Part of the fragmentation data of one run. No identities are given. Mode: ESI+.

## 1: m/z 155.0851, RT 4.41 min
strong (above 10% of base peak): m/z 72.9374 90.9477 95.0491 108.9582 113.9637 131.9742 155.0853
weak (below 10%): m/z 67.0545 97.0648 127.0751

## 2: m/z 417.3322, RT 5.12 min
strong (above 10% of base peak): m/z 417.3329
weak (below 10%): m/z 145.9996 205.1186

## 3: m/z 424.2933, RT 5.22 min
strong (above 10% of base peak): m/z 134.0323 406.2840 424.2933
weak (below 10%): m/z 50.9964 138.1411 140.1400 145.9310 311.3568

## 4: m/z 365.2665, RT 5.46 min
strong (above 10% of base peak): m/z 365.2677
weak (below 10%): m/z 354.0139

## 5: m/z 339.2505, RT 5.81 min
strong (above 10% of base peak): m/z 339.2502
weak (below 10%): m/z 94.0282 95.0853 199.1222 336.3854

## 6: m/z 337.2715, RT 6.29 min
strong (above 10% of base peak): m/z 64.9777 81.0188 81.0699 83.0850 95.0857 97.1012 109.1009 121.1012 133.0651 337.2696

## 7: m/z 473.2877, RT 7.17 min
strong (above 10% of base peak): m/z 64.9778 200.9516 473.2860
weak (below 10%): m/z 155.9059 229.7836 259.9274 315.1565 369.7969

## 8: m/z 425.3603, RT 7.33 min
strong (above 10% of base peak): m/z 90.9767 281.1365 365.1935 425.3601
weak (below 10%): m/z 119.0491 163.1451 187.1450

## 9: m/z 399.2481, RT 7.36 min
strong (above 10% of base peak): m/z 171.0038 189.0141 315.1567 399.2480
weak (below 10%): m/z 85.0643 194.9326 311.1264 312.0411 329.1375 381.2010

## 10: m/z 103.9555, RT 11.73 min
strong (above 10% of base peak): m/z 62.9294
weak (below 10%): m/z 60.0813

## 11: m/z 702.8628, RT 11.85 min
strong (above 10% of base peak): m/z 90.9766 158.9640 226.9514 362.9251
weak (below 10%): m/z 294.9387

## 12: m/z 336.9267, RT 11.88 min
strong (above 10% of base peak): m/z 64.9778 200.9521

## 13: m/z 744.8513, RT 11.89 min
strong (above 10% of base peak): m/z 64.9777 200.9520 336.9267
weak (below 10%): m/z 50.9478 90.9770 158.9634 226.9518 404.9134 690.3229 730.1381

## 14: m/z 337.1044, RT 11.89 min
strong (above 10% of base peak): m/z 64.9778 200.9522 337.1045
weak (below 10%): m/z 90.9767

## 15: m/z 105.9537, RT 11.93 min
strong (above 10% of base peak): m/z 64.9276 78.9972 97.0076
weak (below 10%): m/z 60.9869 99.0031

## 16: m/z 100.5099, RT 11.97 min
strong (above 10% of base peak): m/z 57.9352 59.9307 72.9373 89.0019 90.9477 98.0072
weak (below 10%): m/z 58.9431 59.0608 75.9455 93.9559

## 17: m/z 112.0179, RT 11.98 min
strong (above 10% of base peak): m/z 70.9420 88.9523 89.0019 98.0072 106.9628
weak (below 10%): m/z 88.0042 97.0094

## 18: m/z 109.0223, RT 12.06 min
strong (above 10% of base peak): m/z 67.9352 86.0064
weak (below 10%): m/z 51.9405 68.9430 72.9374 77.0013 85.9455 90.9477 95.0116 103.9559

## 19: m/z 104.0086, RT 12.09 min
strong (above 10% of base peak): m/z 62.9294 78.9972 97.0076
weak (below 10%): m/z 60.9581 60.9869 99.0032

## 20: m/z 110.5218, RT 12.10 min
strong (above 10% of base peak): m/z 77.9989 87.0041 88.0042
weak (below 10%): m/z 72.9373 90.9476 96.0092 97.0095 108.9582

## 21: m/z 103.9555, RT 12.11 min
strong (above 10% of base peak): m/z 62.9294 78.9972 97.0076
weak (below 10%): m/z 60.9869 99.0033

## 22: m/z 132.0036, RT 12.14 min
strong (above 10% of base peak): m/z 62.9294 72.9374 88.0043 90.9477 97.0094 99.0032 108.9582 113.9637 121.9662 122.0192

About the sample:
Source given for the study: environmental samples
Instrument: Q Exactive
Method: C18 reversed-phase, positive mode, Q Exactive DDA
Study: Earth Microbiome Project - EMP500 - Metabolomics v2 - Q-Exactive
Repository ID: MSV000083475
